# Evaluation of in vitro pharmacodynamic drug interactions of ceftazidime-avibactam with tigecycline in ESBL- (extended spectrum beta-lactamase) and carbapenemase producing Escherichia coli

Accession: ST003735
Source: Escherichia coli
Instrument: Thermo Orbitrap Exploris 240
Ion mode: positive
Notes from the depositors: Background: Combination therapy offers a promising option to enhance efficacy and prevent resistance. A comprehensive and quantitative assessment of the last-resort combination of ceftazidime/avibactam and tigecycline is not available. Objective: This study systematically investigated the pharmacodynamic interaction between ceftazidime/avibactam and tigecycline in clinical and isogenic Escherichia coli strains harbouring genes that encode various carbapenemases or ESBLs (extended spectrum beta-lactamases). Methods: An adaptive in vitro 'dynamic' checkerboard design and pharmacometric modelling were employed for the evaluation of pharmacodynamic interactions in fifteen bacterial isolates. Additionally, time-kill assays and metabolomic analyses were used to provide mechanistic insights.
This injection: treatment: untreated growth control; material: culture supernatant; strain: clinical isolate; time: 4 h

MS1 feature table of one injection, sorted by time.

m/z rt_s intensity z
331.208 442 1.1e6 -
385.219 442 1.0e6 -
373.208 442 9.2e5 -
175.090 442 8.2e5 -
330.059 443 2.3e6 1
283.126 443 1.4e6 1
353.181 443 5.4e5 -
458.192 443 5.2e5 -
165.054 444 2.1e6 -
225.123 444 6.1e5 -
506.333 444 5.9e5 1
347.171 444 5.1e5 -
401.287 445 2.3e6 1
197.128 445 2.0e6 1
90.055 445 1.4e6 -
242.150 445 9.6e5 -
500.355 445 8.8e5 1
499.214 445 6.1e5 -
452.213 445 5.8e5 -
371.229 446 2.3e6 1
526.323 446 2.0e6 1
493.237 446 7.2e5 -
460.312 447 4.8e6 1
502.286 447 1.1e6 1
74.060 447 8.2e5 -
154.086 447 6.9e5 -
570.324 447 6.6e5 -
173.128 447 5.5e6 -
581.328 447 5.4e6 1
338.171 447 3.4e6 1
312.153 447 2.7e6 -
509.211 447 2.6e6 1
489.303 447 2.5e6 -
143.081 447 1.4e6 -
299.100 447 1.3e6 -
271.153 447 9.4e5 -
454.302 447 9.3e5 1
367.217 447 9.0e5 -
629.328 447 8.0e5 -
425.179 447 7.2e5 -
171.075 447 6.8e5 -
106.050 447 6.5e5 -
241.116 447 5.9e5 -
136.075 448 6.4e6 -
201.123 448 6.3e6 1
452.190 448 5.2e6 1
376.127 448 2.8e6 -
373.280 448 1.1e6 1
285.101 448 1.0e6 1
565.237 448 8.6e5 -
291.074 448 8.2e5 -
438.174 448 7.7e5 -
275.139 448 7.5e5 -
221.138 448 6.8e5 -
396.164 448 6.4e5 -
293.163 448 6.3e5 -
219.141 448 6.1e5 -
257.090 449 6.6e6 1
366.082 449 2.3e6 -
513.172 449 1.9e6 -
507.211 449 6.1e5 1
551.127 450 4.7e6 -
295.045 450 4.6e6 1
323.057 450 2.7e6 1
346.197 450 2.2e6 1
622.164 450 2.2e6 -
553.125 450 1.2e6 -
188.101 451 2.8e6 -
147.044 451 2.0e6 1
490.146 451 1.2e6 -
119.049 451 1.1e6 -
352.138 451 5.9e5 -
714.190 451 5.8e5 1
384.153 451 5.5e5 -
123.044 452 1.6e6 -
210.064 452 1.3e6 -
257.113 452 5.7e5 -
137.079 452 5.6e5 -
420.153 453 6.4e6 1
259.092 453 2.3e6 1
440.166 453 1.9e6 1
555.133 453 1.9e6 -
333.084 453 1.5e6 1
517.177 453 1.3e6 -
458.108 453 1.3e6 1
62.060 453 1.0e6 -
284.100 453 8.7e5 -
593.088 453 8.5e5 1
297.048 453 8.1e5 -
182.085 453 5.8e5 -
477.022 453 5.1e5 -
335.004 454 4.5e6 1
382.137 454 4.0e6 1
372.960 454 1.3e6 1
86.060 454 6.5e5 -
87.044 455 1.6e6 -
104.070 456 4.9e6 -
90.055 456 1.2e6 -
608.279 456 5.9e5 1
407.265 457 6.6e6 1
